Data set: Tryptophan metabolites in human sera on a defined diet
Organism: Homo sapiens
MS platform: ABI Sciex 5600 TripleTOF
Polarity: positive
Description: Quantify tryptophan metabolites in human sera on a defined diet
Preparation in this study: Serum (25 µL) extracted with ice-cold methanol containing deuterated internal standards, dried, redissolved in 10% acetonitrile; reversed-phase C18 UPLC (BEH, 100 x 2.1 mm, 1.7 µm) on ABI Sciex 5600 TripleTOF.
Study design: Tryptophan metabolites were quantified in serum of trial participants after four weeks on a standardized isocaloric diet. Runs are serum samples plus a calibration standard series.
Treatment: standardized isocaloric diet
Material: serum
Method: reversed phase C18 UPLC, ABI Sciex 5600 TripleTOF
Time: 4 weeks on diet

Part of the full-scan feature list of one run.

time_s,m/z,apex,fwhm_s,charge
752,276.226,5.4e3,14,-
752,236.228,2.2e3,14,-
754,325.238,1.5e4,7,-
754,285.240,1.5e4,9,-
754,303.254,7.4e3,9,-
757,334.275,2.6e3,9,1
757,432.363,2.0e3,14,-
757,294.277,1.6e3,11,-
757,403.344,1.5e3,9,-
761,339.219,8.6e3,7,-
761,349.032,1.4e3,7,-
764,358.323,1.7e3,18,-
766,378.286,2.5e4,11,1
766,311.219,1.1e4,11,-
766,251.156,8.6e3,9,-
766,483.317,8.4e3,7,1
766,443.319,8.4e3,11,1
766,209.140,5.9e3,9,-
766,229.168,5.3e3,11,-
766,342.320,4.3e3,23,-
766,417.300,4.0e3,14,-
766,316.322,2.1e3,16,-
766,411.287,2.0e3,16,-
766,262.283,1.7e3,11,-
766,271.221,1.6e3,11,-
766,461.331,1.6e3,21,1
771,268.258,3.8e3,11,-
771,257.204,2.7e3,14,-
773,339.255,2.5e3,11,-
773,417.335,2.1e3,18,1
773,461.366,1.9e3,11,-
775,423.336,1.7e4,9,-
775,356.395,3.9e3,9,-
775,342.822,2.1e3,37,-
775,214.203,1.8e3,16,1
775,349.326,1.5e3,9,-
777,122.107,1.5e3,16,-
780,336.291,5.5e3,16,1
780,366.271,4.1e3,14,-
780,357.322,3.3e3,7,-
780,296.293,2.8e3,18,-
782,256.257,1.9e4,9,1
782,278.242,1.6e4,9,1
782,339.256,7.7e3,9,1
782,338.308,3.1e3,7,1
782,298.309,2.3e3,14,-
782,195.158,2.0e3,9,-
782,316.323,2.0e3,18,-
782,239.227,1.4e3,9,-
784,437.248,3.3e4,9,-
784,415.263,3.3e4,9,-
784,457.337,1.6e4,9,1
784,497.335,1.5e4,9,1
784,475.349,2.5e3,16,1
784,492.378,1.7e3,14,-
784,290.243,1.6e3,16,-
787,314.306,1.7e3,16,-
789,426.411,2.3e4,9,1
789,437.353,8.1e3,9,-
789,425.305,3.0e3,11,1
789,195.122,2.7e3,9,-
789,385.306,2.1e3,9,-
789,167.087,2.0e3,11,-
791,468.367,9.9e3,9,-
794,437.250,5.1e3,9,1
794,415.367,4.7e3,9,1
796,380.302,3.0e4,9,1
796,397.305,6.1e3,9,1
796,264.299,3.1e3,9,-
796,402.288,2.6e3,9,-
796,431.378,2.1e3,11,-
798,54.012,1.7e4,9,-
798,471.355,8.6e3,9,1
800,468.367,1.4e5,7,1
800,257.204,3.7e4,7,-
800,279.190,8.1e3,7,-
800,489.367,5.6e3,9,-
800,491.358,5.3e3,12,-
800,318.278,4.2e3,9,1
800,278.280,4.1e3,9,-
800,461.348,3.3e3,9,1
800,423.252,2.8e3,9,-
800,171.119,2.2e3,9,-
800,401.268,1.4e3,12,-
803,398.264,2.4e4,11,1
803,318.229,6.3e3,9,1
803,475.384,5.1e3,9,-
803,336.292,3.9e3,9,-
805,451.371,1.0e4,9,1
805,439.321,6.6e3,14,-
805,263.230,3.8e3,11,-
805,399.320,2.8e3,14,-
805,337.239,2.7e3,11,-
805,353.273,2.5e3,14,-
805,454.342,2.4e3,14,2
805,296.330,2.4e3,14,1
805,214.203,2.1e3,9,-
805,275.194,2.1e3,9,-
805,281.281,1.8e3,21,1
805,172.151,1.7e3,14,-
807,382.318,7.9e3,9,-
807,428.427,6.4e3,9,1
807,270.274,6.2e3,7,-
807,292.259,5.8e3,7,-
807,431.353,5.0e3,9,1
807,421.340,2.3e3,21,1
807,310.236,2.2e3,9,-
810,331.302,6.2e3,14,1
810,294.277,2.4e3,11,-
810,316.262,2.2e3,14,1
810,410.309,2.0e3,11,2
810,388.292,2.0e3,9,2
810,432.324,1.9e3,16,2
810,334.276,1.7e3,21,-
812,357.322,9.0e3,11,1
812,452.334,4.4e3,11,1
812,413.188,2.9e3,9,-
812,271.237,2.7e3,9,-
814,494.386,8.4e4,7,1
814,485.372,4.6e4,7,1
814,280.296,1.6e4,9,-
814,320.294,1.4e4,18,1
814,437.268,3.8e3,9,1
814,315.254,3.0e3,11,-
814,229.169,1.7e3,14,-
817,307.300,1.4e4,14,1
817,411.323,1.0e4,7,1
817,353.274,3.1e3,9,-
819,339.255,1.8e3,7,-
821,483.367,4.5e3,9,2
821,480.887,2.3e3,11,2
821,472.373,1.9e3,11,2
823,482.384,7.5e4,14,-
823,443.403,9.4e3,7,-
823,318.278,5.5e3,9,-
823,461.349,5.2e3,9,2
823,408.359,2.4e3,9,1
823,228.221,2.3e3,11,1
823,458.872,2.2e3,9,2
823,450.356,2.1e3,9,2
823,453.340,1.8e3,7,-
826,439.334,4.1e3,9,2
826,263.267,3.6e3,23,1
826,257.255,2.4e3,11,-
826,436.855,1.4e3,9,-
828,478.352,7.3e4,9,1
830,279.681,1.8e3,14,-
833,324.254,9.0e3,7,1
833,336.291,3.0e3,9,-
833,489.401,2.6e3,14,-
833,429.302,2.5e3,7,-
833,194.136,2.1e3,16,-
833,295.298,2.1e3,11,-
833,417.317,2.0e3,16,-
833,278.242,1.7e3,16,-
835,413.317,5.6e3,9,1
835,395.301,1.9e3,11,2
837,496.401,2.1e5,9,1
837,277.248,1.9e3,9,-
837,295.261,1.9e3,12,-
837,282.312,1.5e3,14,-
840,296.294,7.1e3,14,1
840,318.278,6.9e3,14,1
840,490.876,2.5e3,14,2
840,487.896,2.1e3,14,2
840,425.340,1.5e3,11,1
842,367.290,3.0e3,9,-
842,235.195,1.8e3,14,-
844,451.286,1.1e4,7,1
844,468.359,5.4e3,12,2
844,343.328,2.5e3,18,2
844,465.879,2.3e3,12,2
844,60.048,2.2e3,126,-
844,56.053,2.1e3,32,-
844,279.264,2.1e3,18,1
846,454.350,1.5e4,7,1
846,353.272,3.1e3,18,-
846,457.364,2.0e3,9,2
849,496.401,1.5e5,9,-
849,497.404,1.3e5,9,-
849,499.410,9.7e3,7,-
849,478.389,3.0e3,21,-
851,267.678,1.7e3,11,-
853,365.181,2.7e3,7,1
856,298.309,1.1e4,12,1
856,280.296,8.2e3,12,-
856,443.319,4.8e3,9,-
856,281.282,3.7e3,14,1
856,401.337,3.0e3,7,-
856,424.326,2.4e3,14,2
856,343.328,2.4e3,12,2
856,391.405,2.2e3,12,1
856,357.306,1.9e3,11,-
856,313.272,1.6e3,9,-
856,263.267,1.5e3,12,1
858,320.294,1.7e4,12,-
858,465.304,1.4e4,7,1
858,402.310,2.3e3,14,2
858,350.272,2.0e3,12,-
858,214.203,1.8e3,9,-
